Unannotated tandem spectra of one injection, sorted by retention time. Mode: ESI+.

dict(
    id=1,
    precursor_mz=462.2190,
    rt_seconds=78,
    masses=[110.0713, 118.0890, 129.0656, 129.1084, 130.0459, 130.0878, 142.0805, 156.0769, 159.0774, 173.1229, 183.1179, 185.0582, 192.0966, 199.0681, 200.1177, 201.1231, 203.1000, 213.1141, 220.1159, 221.1197, 224.0951, 242.0994, 243.1039, 244.1035, 247.1437, 287.1325, 301.1837, 316.1357],
    heights=[11, 8, 12, 8, 9, 13, 8, 8, 10, 8, 8, 8, 11, 8, 8, 10, 8, 12, 13, 9, 10, 100, 13, 12, 8, 8, 8, 9]
)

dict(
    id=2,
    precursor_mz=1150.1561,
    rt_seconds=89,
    masses=[229.1525, 230.1547, 231.1699],
    heights=[100, 15, 11]
)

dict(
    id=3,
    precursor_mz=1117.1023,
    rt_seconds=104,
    masses=[136.0757, 137.0561, 179.0695, 180.0714, 196.0945, 197.1002, 523.2188, 591.1429, 811.3246, 845.2241, 922.0038, 994.9240],
    heights=[20, 13, 10, 7, 100, 24, 5, 5, 6, 6, 9, 6]
)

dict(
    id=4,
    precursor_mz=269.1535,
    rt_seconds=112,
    masses=[91.0542, 95.0231, 110.0367, 110.0704, 112.0517, 119.0347, 136.0614, 137.0441, 137.0620, 137.9969, 153.0411, 154.1294, 158.0811, 159.0888, 167.0870, 195.0863, 206.0868, 208.1285, 224.0386, 230.0212, 233.1395, 236.0521],
    heights=[7, 13, 5, 9, 40, 16, 100, 9, 9, 5, 9, 5, 8, 6, 5, 6, 5, 5, 5, 5, 6, 5]
)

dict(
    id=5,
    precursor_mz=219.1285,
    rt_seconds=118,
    masses=[83.0580, 86.0999, 93.0485, 95.0611, 110.0723, 111.0735, 120.0824, 156.0787, 174.1018, 191.1237],
    heights=[5, 16, 7, 7, 100, 14, 10, 46, 5, 4]
)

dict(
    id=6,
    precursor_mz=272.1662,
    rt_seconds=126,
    masses=[84.0829, 86.0984, 94.0288, 95.0250, 110.0727, 112.0512, 113.0526, 119.0374, 120.0831, 123.0929, 128.0714, 129.1018, 136.0627, 137.0475, 139.0648, 175.1083, 178.0576],
    heights=[12, 5, 4, 18, 10, 58, 9, 21, 6, 4, 4, 7, 100, 13, 5, 5, 6]
)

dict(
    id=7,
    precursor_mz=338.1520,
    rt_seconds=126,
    masses=[120.0814, 121.0831, 177.1038],
    heights=[100, 12, 16]
)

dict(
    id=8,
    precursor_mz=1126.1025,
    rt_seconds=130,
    masses=[188.0696, 189.0733, 205.0962, 206.1002, 922.0131],
    heights=[70, 13, 100, 18, 13]
)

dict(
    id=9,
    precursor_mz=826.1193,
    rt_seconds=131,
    masses=[188.0697, 189.0708, 205.0954, 622.0270, 623.0222],
    heights=[55, 7, 24, 100, 9]
)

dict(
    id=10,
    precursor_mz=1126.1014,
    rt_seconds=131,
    masses=[188.0697, 189.0686, 205.0955, 206.0990, 922.0102],
    heights=[65, 10, 100, 14, 12]
)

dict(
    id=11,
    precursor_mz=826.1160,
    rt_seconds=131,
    masses=[188.0705, 189.0731, 205.0977, 206.0995, 622.0298, 623.0287],
    heights=[46, 11, 19, 5, 100, 14]
)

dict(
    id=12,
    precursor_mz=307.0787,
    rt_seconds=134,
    masses=[86.0995, 97.0300, 110.0809, 116.0711, 125.0786, 128.0484, 129.1007, 130.0874, 134.0511, 135.0331, 136.0623, 137.0663, 140.0840, 141.1047, 150.0597, 152.0563, 153.0437, 155.0776, 156.0845, 161.0763, 166.0652, 169.1032, 176.1199, 190.0930, 209.1015, 218.1549, 230.1365, 272.1542],
    heights=[8, 14, 9, 5, 5, 7, 20, 8, 5, 19, 100, 8, 6, 6, 6, 98, 7, 5, 5, 6, 7, 5, 5, 5, 5, 5, 8, 8]
)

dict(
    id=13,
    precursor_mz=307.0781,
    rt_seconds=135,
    masses=[84.0826, 97.0273, 110.0728, 129.1024, 130.0687, 130.1282, 133.0297, 135.0293, 136.0614, 137.0647, 138.0606, 147.1162, 150.0573, 150.0765, 152.0573, 153.0418, 153.0631, 156.0791, 157.1332, 159.0868, 175.0742, 175.1191, 197.1292, 201.1259, 230.1393, 270.1825, 272.1536],
    heights=[9, 9, 12, 13, 4, 5, 7, 16, 100, 14, 5, 5, 7, 5, 97, 20, 14, 6, 9, 5, 4, 12, 4, 8, 5, 5, 9]
)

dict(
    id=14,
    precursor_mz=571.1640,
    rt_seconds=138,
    masses=[81.0345, 126.0643, 147.0770, 152.0560, 153.0596, 188.0697, 215.1395, 245.1118],
    heights=[7, 11, 5, 100, 10, 15, 4, 5]
)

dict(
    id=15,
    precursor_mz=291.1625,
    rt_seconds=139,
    masses=[81.0352, 84.0821, 86.0967, 110.0349, 110.0729, 120.0831, 129.1036, 135.0298, 136.0614, 137.0625, 143.1165, 152.0567, 153.0407, 156.0771, 175.1180],
    heights=[5, 7, 9, 10, 18, 7, 13, 13, 100, 11, 10, 98, 23, 10, 7]
)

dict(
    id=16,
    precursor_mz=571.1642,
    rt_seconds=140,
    masses=[81.0370, 84.0823, 101.0712, 110.0734, 112.0510, 126.0647, 129.1069, 130.0862, 136.0722, 147.0651, 152.0561, 153.0468, 153.0595, 155.0862, 156.0755, 184.1523, 186.0938, 187.1066, 188.0732, 197.1265, 206.0460, 211.1422, 226.1554, 244.1710, 255.1431, 258.1042, 351.1144, 525.2774],
    heights=[7, 6, 5, 8, 6, 16, 6, 5, 5, 5, 100, 6, 9, 4, 5, 5, 5, 6, 18, 4, 5, 5, 4, 5, 5, 6, 5, 4]
)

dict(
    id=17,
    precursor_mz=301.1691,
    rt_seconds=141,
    masses=[84.0826, 86.0993, 102.0559, 110.0705, 112.0876, 116.0727, 129.1016, 130.0864, 135.0343, 136.0611, 138.0913, 143.0792, 147.1084, 152.0566, 153.0433, 155.1216, 156.0744, 167.0940, 175.1205, 183.1107, 187.1075, 188.1146, 199.1078, 213.1615, 244.1622, 255.1395, 272.1729, 273.1719],
    heights=[26, 14, 5, 32, 10, 13, 19, 9, 6, 22, 6, 6, 7, 100, 15, 6, 12, 5, 12, 6, 17, 5, 5, 9, 5, 5, 8, 6]
)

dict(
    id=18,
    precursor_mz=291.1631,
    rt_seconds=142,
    masses=[84.0837, 110.0713, 129.1023, 130.0881, 135.0297, 136.0620, 137.0453, 137.0658, 152.0570, 153.0399, 156.0771, 175.1169],
    heights=[5, 10, 9, 6, 17, 100, 5, 13, 90, 17, 8, 9]
)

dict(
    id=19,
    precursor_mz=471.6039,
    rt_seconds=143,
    masses=[97.0329, 102.0557, 110.0739, 115.0491, 129.1016, 136.0621, 137.0589, 152.0558, 173.0936, 183.1132, 185.0965, 197.1274, 201.1183, 212.1009, 215.1396, 227.1014, 228.1323, 229.1208, 230.1126, 232.0836, 245.1122, 247.1279, 250.0882, 285.1511, 286.1674, 297.1887, 348.0778, 356.1965],
    heights=[5, 7, 5, 5, 10, 100, 5, 65, 6, 10, 5, 10, 9, 12, 21, 7, 18, 6, 9, 5, 18, 5, 7, 6, 6, 8, 9, 8]
)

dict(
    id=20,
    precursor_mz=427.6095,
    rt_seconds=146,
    masses=[84.0847, 110.0718, 112.0509, 129.1017, 130.0917, 136.0615, 141.1012, 169.0983, 175.1182, 187.1060, 216.0862, 240.1433, 244.1280, 272.1725, 332.0757],
    heights=[5, 11, 48, 7, 5, 100, 5, 10, 6, 4, 22, 4, 6, 4, 6]
)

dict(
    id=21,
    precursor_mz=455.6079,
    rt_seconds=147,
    masses=[129.1021, 136.0614, 152.0567, 153.0578, 156.0769, 189.0844, 216.0867, 217.0859, 332.0736, 333.0789],
    heights=[5, 63, 100, 6, 5, 4, 14, 6, 14, 5]
)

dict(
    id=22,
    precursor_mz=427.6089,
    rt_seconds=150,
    masses=[110.0715, 112.0519, 129.1020, 130.0889, 136.0616, 137.0659, 143.1161, 147.0755, 155.0822, 175.1183, 183.1482, 186.0818, 187.1049, 192.0734, 197.1039, 199.1068, 201.1240, 213.0863, 215.1378, 216.0889, 231.0968, 244.1243, 258.1447, 272.1690],
    heights=[4, 39, 8, 5, 100, 7, 7, 11, 5, 12, 5, 5, 5, 7, 5, 5, 5, 5, 4, 27, 6, 9, 5, 4]
)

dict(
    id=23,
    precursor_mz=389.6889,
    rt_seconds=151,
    masses=[86.0990, 110.0726, 129.1018, 130.0863, 132.1006, 136.0608, 141.1010, 143.1174, 156.0775, 159.0764, 167.0824, 175.1106, 186.1255, 187.0692, 187.1074, 197.1264, 199.1062, 213.0852, 215.1388, 216.0867, 216.1410, 221.1008, 227.1007, 239.1167, 243.1304, 259.0898, 267.1091, 378.1382],
    heights=[15, 66, 26, 16, 14, 25, 18, 17, 20, 29, 18, 17, 13, 16, 15, 17, 22, 20, 100, 15, 16, 23, 26, 13, 14, 16, 17, 25]
)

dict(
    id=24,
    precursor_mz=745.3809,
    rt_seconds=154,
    masses=[101.0726, 136.0612, 161.0591, 175.1192, 176.1177, 185.0907, 187.0733, 201.0875, 204.0915, 216.0896, 217.0829, 227.0993, 229.1179, 243.0941, 244.1655, 245.1096, 246.1171, 258.1039, 259.1396, 288.1348, 317.1480, 329.1437, 360.1380, 400.2319, 488.2883, 501.2287, 742.3908, 745.3853],
    heights=[4, 5, 4, 19, 3, 4, 4, 4, 4, 7, 4, 4, 4, 5, 5, 15, 3, 6, 3, 4, 4, 13, 5, 8, 6, 5, 4, 100]
)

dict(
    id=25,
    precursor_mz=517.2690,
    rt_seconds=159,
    masses=[86.0972, 101.0724, 110.0724, 116.0733, 129.1016, 155.0817, 185.1269, 187.0676, 187.1080, 195.0757, 199.0697, 201.0851, 201.1236, 212.1058, 215.1367, 217.1190, 230.1187, 231.0973, 241.0805, 244.1301, 258.1067, 259.0886, 272.1707, 302.1038, 369.1374, 387.1504, 474.2680, 517.2662],
    heights=[47, 26, 30, 35, 33, 30, 27, 28, 71, 31, 27, 44, 34, 32, 100, 46, 47, 55, 25, 31, 35, 40, 29, 44, 43, 26, 38, 26]
)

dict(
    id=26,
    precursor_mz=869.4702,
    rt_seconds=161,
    masses=[147.1106, 211.1501, 244.1645, 297.1845, 302.1312, 325.1864, 326.1323, 326.1924, 327.1596, 341.1793, 358.2091, 359.2104, 396.2265, 512.2714, 551.3241, 568.3416, 569.3396, 598.3209, 608.2977, 622.3617, 626.3137, 627.3073, 639.3831, 825.4246, 865.4310, 866.4190, 867.4252, 869.4733],
    heights=[2, 2, 4, 4, 3, 13, 5, 3, 2, 2, 6, 2, 2, 3, 3, 9, 4, 2, 2, 2, 9, 3, 7, 2, 3, 2, 2, 100]
)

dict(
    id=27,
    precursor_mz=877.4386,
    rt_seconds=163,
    masses=[112.0519, 129.0967, 147.0777, 152.0553, 202.0882, 215.1402, 230.1434, 245.1124, 267.1094, 295.1232, 352.1917, 402.1581, 430.1942, 481.2443, 493.2076, 494.2221, 526.2502, 628.2806, 630.2650, 635.3168, 663.3113, 664.3118, 707.3349, 708.3430, 874.4553, 875.3835, 875.4553, 877.4450],
    heights=[6, 6, 6, 9, 5, 6, 5, 8, 7, 6, 12, 6, 5, 8, 7, 5, 8, 5, 6, 12, 26, 5, 8, 6, 5, 12, 7, 100]
)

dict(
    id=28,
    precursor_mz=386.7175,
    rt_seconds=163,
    masses=[84.0810, 86.0980, 102.0566, 110.0715, 116.0734, 126.0542, 129.1020, 141.1015, 143.1192, 144.0644, 156.0758, 157.0618, 159.0923, 171.1106, 173.1272, 174.0874, 175.1161, 183.1473, 187.1072, 189.0848, 199.1061, 201.1214, 211.1410, 217.1160, 219.1351, 226.1189, 229.1166, 361.2208],
    heights=[22, 30, 32, 62, 19, 23, 41, 19, 39, 34, 89, 20, 26, 30, 21, 23, 22, 20, 23, 22, 20, 64, 22, 100, 25, 20, 23, 30]
)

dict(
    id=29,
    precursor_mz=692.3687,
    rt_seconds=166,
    masses=[129.1018, 155.0838, 156.0762, 169.0965, 181.0974, 187.1075, 201.0902, 201.1198, 215.1285, 216.0909, 233.1293, 244.0933, 260.1646, 286.1378, 303.1436, 320.1672, 338.1748, 341.1770, 343.1959, 355.1955, 363.1728, 366.1659, 373.1360, 373.2048, 463.2195, 464.2167, 593.2996, 692.3705],
    heights=[10, 10, 6, 6, 9, 9, 8, 7, 7, 7, 7, 9, 9, 10, 34, 17, 7, 10, 6, 8, 6, 7, 6, 26, 14, 8, 15, 100]
)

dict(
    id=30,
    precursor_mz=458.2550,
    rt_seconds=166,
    masses=[86.0981, 110.0728, 129.1034, 143.1171, 147.1117, 155.0821, 171.1124, 181.0994, 183.1492, 184.0697, 187.1069, 187.1469, 188.1104, 203.1025, 212.0690, 215.1380, 229.0910, 229.1182, 229.1542, 231.0954, 242.1507, 243.1310, 245.1125, 258.1038, 270.1434, 272.1631, 288.1527, 342.1755],
    heights=[6, 5, 10, 15, 6, 6, 19, 5, 6, 7, 100, 5, 10, 15, 7, 6, 24, 9, 39, 6, 6, 6, 9, 6, 5, 8, 12, 5]
)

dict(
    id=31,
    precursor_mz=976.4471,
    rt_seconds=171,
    masses=[145.0506, 166.0839, 171.1127, 185.0984, 199.1078, 215.1383, 244.0999, 255.1452, 272.1624, 325.1878, 330.1674, 343.2111, 344.2087, 441.1923, 444.2343, 459.2287, 533.2951, 570.3160, 589.2560, 603.2786, 616.2233, 687.3362, 694.1400, 738.5280, 825.4119, 973.4289, 973.4869, 976.4490],
    heights=[2, 2, 2, 2, 2, 3, 2, 2, 2, 2, 3, 10, 2, 2, 2, 2, 2, 2, 2, 2, 2, 2, 2, 2, 2, 2, 2, 100]
)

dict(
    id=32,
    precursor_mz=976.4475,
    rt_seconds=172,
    masses=[174.0908, 175.1097, 204.0841, 216.0888, 229.1571, 343.2014, 366.1392, 369.1265, 371.2008, 401.1801, 473.2171, 490.2261, 503.2877, 532.2174, 573.2811, 640.2954, 661.3209, 670.3093, 715.3625, 787.4163, 875.8199, 960.4671, 972.4911, 973.4770, 974.4572, 974.5163, 974.7846, 976.4446],
    heights=[7, 6, 6, 6, 6, 6, 8, 6, 7, 7, 6, 8, 6, 6, 8, 10, 7, 9, 6, 6, 8, 6, 8, 8, 8, 6, 6, 100]
)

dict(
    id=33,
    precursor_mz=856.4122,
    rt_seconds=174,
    masses=[156.0735, 169.0985, 176.0741, 187.1063, 204.0830, 215.1370, 231.0992, 244.0897, 258.1479, 267.1298, 315.1620, 327.1713, 342.1200, 360.1288, 413.1611, 426.2332, 427.2376, 431.1722, 499.2689, 670.2953, 700.3719, 721.3469, 853.3937, 853.4288, 854.3405, 854.4453, 854.8878, 856.4117],
    heights=[4, 5, 4, 9, 4, 4, 4, 4, 5, 4, 4, 10, 10, 5, 13, 14, 4, 8, 5, 4, 4, 4, 4, 7, 4, 5, 4, 100]
)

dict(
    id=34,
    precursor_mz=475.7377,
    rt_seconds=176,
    masses=[86.0989, 102.0573, 110.0722, 129.1026, 131.0819, 136.0739, 143.1162, 156.0766, 159.0745, 171.1125, 175.1169, 183.1136, 187.1073, 187.1402, 201.1210, 215.1402, 217.0794, 227.1162, 228.1311, 229.1163, 243.1326, 244.1630, 247.1094, 265.1180, 285.1571, 364.1695, 374.2108, 453.2053],
    heights=[88, 30, 52, 53, 85, 60, 33, 100, 75, 61, 48, 31, 62, 49, 74, 67, 45, 41, 42, 50, 53, 55, 65, 32, 31, 38, 38, 36]
)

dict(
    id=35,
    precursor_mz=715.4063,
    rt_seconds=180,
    masses=[147.1134, 185.1293, 187.1048, 200.1389, 201.1190, 203.1028, 212.0993, 213.0851, 215.1369, 227.1034, 228.1291, 229.1212, 229.1512, 231.0942, 244.0898, 244.1257, 284.1535, 288.1571, 302.1644, 325.1813, 343.1930, 372.1840, 431.1761, 470.2675, 473.2286, 487.2225, 531.2533, 715.4064],
    heights=[17, 15, 49, 18, 22, 25, 14, 14, 27, 15, 21, 26, 14, 20, 18, 21, 15, 14, 14, 18, 17, 14, 43, 19, 15, 16, 14, 100]
)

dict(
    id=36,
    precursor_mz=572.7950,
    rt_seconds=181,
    masses=[86.0977, 129.1025, 173.1280, 183.1120, 187.1064, 187.1440, 199.1765, 201.1222, 211.1435, 213.1586, 214.1625, 215.1381, 217.1183, 229.1517, 230.1129, 243.1310, 244.1325, 244.1631, 245.1699, 248.1223, 296.1961, 328.2211, 357.2536, 358.1940, 365.6690, 415.2493, 569.3979, 570.4086],
    heights=[26, 25, 51, 24, 19, 35, 26, 91, 21, 31, 19, 94, 22, 58, 32, 21, 34, 100, 20, 23, 66, 35, 19, 23, 25, 32, 59, 42]
)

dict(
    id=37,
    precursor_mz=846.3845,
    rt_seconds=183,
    masses=[185.0899, 217.0809, 244.0950, 244.1258, 245.0764, 258.1061, 315.1277, 316.1192, 325.1518, 343.1627, 344.1465, 389.2064, 401.1673, 414.1971, 415.1949, 428.2055, 458.1846, 460.1989, 503.2508, 559.2330, 587.2283, 602.3055, 640.2527, 658.2672, 659.2690, 672.2797, 771.3465, 846.3942],
    heights=[12, 17, 19, 16, 39, 15, 59, 12, 17, 23, 22, 13, 14, 15, 16, 51, 16, 32, 20, 19, 42, 12, 13, 100, 25, 16, 60, 65]
)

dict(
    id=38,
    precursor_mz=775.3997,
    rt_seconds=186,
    masses=[217.1138, 240.1328, 241.0790, 241.1336, 259.0898, 332.1446, 342.1294, 343.1297, 360.1435, 361.1484, 373.1755, 413.1658, 414.1705, 415.2530, 431.1747, 432.1805, 470.2520, 472.2673, 479.2647, 515.2479, 543.2561, 599.2646, 640.3659, 670.3050, 671.3129, 772.3855, 772.4349, 773.3953],
    heights=[9, 21, 8, 9, 11, 8, 36, 14, 22, 11, 9, 97, 37, 8, 100, 27, 8, 8, 8, 8, 10, 13, 12, 21, 10, 16, 27, 23]
)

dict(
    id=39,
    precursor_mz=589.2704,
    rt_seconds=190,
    masses=[86.0989, 129.1039, 147.1141, 157.1331, 158.1389, 169.0974, 185.1274, 185.1623, 186.1290, 187.1063, 201.1232, 213.1588, 216.1026, 217.0755, 228.1326, 229.1183, 229.1532, 239.1736, 243.1316, 245.0764, 245.1052, 272.1672, 284.1941, 387.2162, 391.1800, 477.1636, 587.3391, 589.2749],
    heights=[14, 4, 5, 100, 13, 4, 94, 9, 8, 7, 8, 10, 4, 4, 4, 5, 5, 6, 4, 4, 4, 15, 11, 5, 4, 4, 5, 10]
)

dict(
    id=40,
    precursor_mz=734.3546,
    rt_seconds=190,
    masses=[129.1053, 185.1268, 197.1285, 201.0854, 231.1707, 242.1106, 245.0742, 286.1003, 314.0974, 316.1119, 357.1381, 375.1491, 378.2019, 379.1229, 387.1474, 397.1384, 415.1460, 433.1538, 441.1619, 468.1705, 469.1766, 476.2021, 486.1824, 504.1933, 581.2495, 589.2828, 599.2637, 617.2782],
    heights=[23, 26, 38, 25, 24, 52, 34, 27, 37, 62, 38, 23, 82, 40, 27, 59, 83, 28, 24, 82, 24, 26, 100, 96, 24, 23, 26, 56]
)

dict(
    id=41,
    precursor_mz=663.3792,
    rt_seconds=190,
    masses=[157.1338, 173.0926, 187.1043, 200.1367, 201.1255, 213.0488, 215.1364, 229.1516, 230.0762, 231.0771, 245.1263, 258.1479, 279.1282, 288.1537, 315.1623, 343.1598, 360.1351, 360.1803, 375.2046, 445.2119, 456.2868, 476.2490, 528.2286, 645.3162, 647.3151, 660.3542, 661.3488, 663.3832],
    heights=[16, 17, 21, 14, 16, 13, 23, 13, 88, 13, 18, 17, 25, 16, 12, 33, 19, 12, 14, 12, 43, 32, 13, 12, 13, 24, 37, 100]
)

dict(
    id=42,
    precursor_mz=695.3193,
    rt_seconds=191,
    masses=[86.0974, 130.0863, 143.1172, 175.1089, 201.1206, 203.1017, 216.0990, 229.1544, 242.1102, 244.1269, 245.1107, 257.1293, 260.1231, 345.2110, 373.2067, 374.2048, 437.1794, 444.2780, 454.2613, 472.2750, 521.2168, 577.2661, 585.2748, 672.2972, 692.3091, 692.3606, 693.3464, 695.3130],
    heights=[19, 16, 18, 53, 21, 71, 15, 38, 41, 19, 31, 25, 74, 87, 100, 20, 20, 17, 25, 56, 17, 18, 15, 16, 26, 21, 31, 85]
)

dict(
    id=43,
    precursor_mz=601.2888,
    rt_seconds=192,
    masses=[129.1024, 143.1192, 145.0975, 173.0910, 175.1173, 200.1352, 201.1228, 202.1270, 217.1153, 228.1319, 229.1174, 229.1514, 230.1180, 232.1375, 244.1278, 263.0887, 288.1184, 312.1537, 313.2211, 330.1604, 331.1725, 341.2168, 383.1880, 387.1488, 442.2744, 456.2416, 571.3192, 599.3816],
    heights=[7, 6, 7, 14, 7, 8, 100, 16, 6, 9, 38, 7, 6, 8, 11, 6, 7, 7, 11, 23, 5, 16, 7, 6, 21, 6, 6, 8]
)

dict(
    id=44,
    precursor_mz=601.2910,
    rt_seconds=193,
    masses=[129.1026, 173.1281, 187.1074, 197.1264, 201.1236, 215.1386, 217.1173, 228.1344, 229.1173, 242.1476, 244.1289, 245.1090, 271.1456, 284.1906, 285.1547, 286.1428, 313.2216, 330.1649, 341.2166, 343.1596, 356.2265, 368.1911, 384.2236, 442.2751, 457.2675, 467.2587, 485.2744, 599.3310],
    heights=[12, 17, 12, 13, 100, 36, 55, 24, 30, 20, 24, 24, 23, 12, 38, 16, 15, 18, 16, 12, 47, 13, 26, 14, 14, 34, 15, 17]
)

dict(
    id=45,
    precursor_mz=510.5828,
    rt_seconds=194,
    masses=[104.0535, 110.0717, 120.0798, 126.0573, 129.1041, 136.0768, 155.0833, 156.0764, 169.0983, 175.1161, 185.1644, 197.1261, 213.1231, 215.1385, 217.0802, 226.1174, 227.1036, 229.1159, 244.1309, 245.1090, 284.1260, 284.1636, 286.1385, 304.1649, 325.1846, 365.1908, 417.2436, 488.2820],
    heights=[17, 15, 15, 16, 30, 88, 23, 20, 25, 21, 24, 23, 100, 42, 18, 31, 17, 19, 30, 18, 17, 20, 20, 16, 18, 19, 31, 45]
)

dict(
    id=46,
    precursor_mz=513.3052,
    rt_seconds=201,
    masses=[102.0570, 110.0735, 120.0816, 129.1008, 136.0747, 155.0808, 171.1117, 185.0910, 185.1283, 186.1212, 187.1064, 197.1289, 201.1184, 214.1179, 215.1377, 217.1338, 228.1333, 229.1261, 229.1548, 230.1099, 242.1496, 244.1302, 245.1282, 268.1646, 302.1720, 313.2214, 399.2286, 428.2592],
    heights=[27, 28, 65, 28, 36, 29, 39, 32, 27, 45, 35, 32, 40, 39, 54, 44, 71, 28, 74, 30, 35, 28, 27, 27, 39, 41, 29, 100]
)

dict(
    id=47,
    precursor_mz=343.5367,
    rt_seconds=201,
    masses=[86.0988, 103.0557, 110.0732, 120.0813, 157.0962, 167.0815, 173.1278, 175.1182, 183.1492, 185.1644, 201.1217, 211.1448, 229.1537, 230.1583, 233.1484, 255.1441, 272.1706, 296.1686],
    heights=[11, 5, 4, 40, 11, 5, 25, 9, 15, 7, 5, 7, 100, 14, 5, 11, 8, 5]
)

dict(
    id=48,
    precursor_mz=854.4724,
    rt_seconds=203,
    masses=[187.1065, 200.1033, 217.1280, 229.1466, 328.1575, 341.2249, 356.1940, 425.1810, 427.2301, 442.2009, 510.2616, 527.2853, 538.2625, 539.2654, 540.3174, 555.2845, 556.2922, 623.3578, 624.3622, 628.3079, 640.3801, 641.3745, 651.3463, 652.3492, 668.3716, 669.3769, 670.3719, 854.4637],
    heights=[7, 10, 6, 12, 14, 7, 9, 10, 12, 10, 10, 11, 31, 17, 13, 59, 22, 8, 7, 7, 15, 6, 40, 10, 100, 34, 14, 29]
)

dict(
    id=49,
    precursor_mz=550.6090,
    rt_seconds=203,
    masses=[102.0561, 120.0818, 129.0660, 129.1022, 130.0524, 130.0881, 147.1151, 155.0830, 156.0772, 157.1371, 173.0912, 173.1296, 175.1209, 201.0854, 201.1234, 212.1023, 215.1366, 216.1009, 229.1178, 229.1533, 240.0978, 240.1327, 244.1278, 249.1212, 258.1074, 267.1316, 286.1378, 329.1397],
    heights=[31, 39, 34, 78, 44, 22, 22, 21, 23, 19, 23, 22, 40, 28, 24, 24, 28, 21, 22, 21, 100, 25, 40, 27, 45, 21, 28, 25]
)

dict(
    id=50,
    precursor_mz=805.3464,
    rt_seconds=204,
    masses=[147.1082, 242.1160, 245.0740, 260.1222, 314.1003, 332.1035, 397.1344, 415.1470, 416.1483, 433.1513, 468.1705, 486.1814, 487.1843, 504.1917, 505.1938, 558.2492, 575.2172, 589.2946, 599.2634, 600.2637, 617.2809, 618.2730, 674.2981, 698.3327, 716.3447, 717.3509, 803.3891, 805.3472],
    heights=[9, 9, 25, 9, 8, 23, 23, 34, 8, 20, 21, 50, 9, 62, 9, 14, 9, 11, 42, 10, 49, 15, 9, 24, 27, 13, 28, 100]
)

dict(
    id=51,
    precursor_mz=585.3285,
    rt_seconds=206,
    masses=[129.1032, 169.0985, 185.0558, 186.1258, 202.0815, 214.1186, 229.1541, 230.0758, 230.1480, 231.0776, 242.1484, 243.1320, 272.1600, 298.1385, 299.1723, 300.1905, 315.1677, 343.1602, 344.1664, 357.1737, 360.1827, 428.2519, 428.2854, 456.2437, 471.2144, 528.2480, 529.3323, 585.3207],
    heights=[18, 8, 6, 7, 6, 7, 10, 100, 20, 15, 11, 9, 9, 9, 6, 36, 9, 30, 6, 15, 6, 6, 10, 9, 6, 6, 11, 6]
)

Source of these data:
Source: Mus musculus
Acquired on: maXis 4G
Treatment: glycocholic acid gavage
Material: jejunum
Extract: methanol-water (7:3)
Dataset: Bile acids gavage experiment
Keywords: bile acids, mice
Accession: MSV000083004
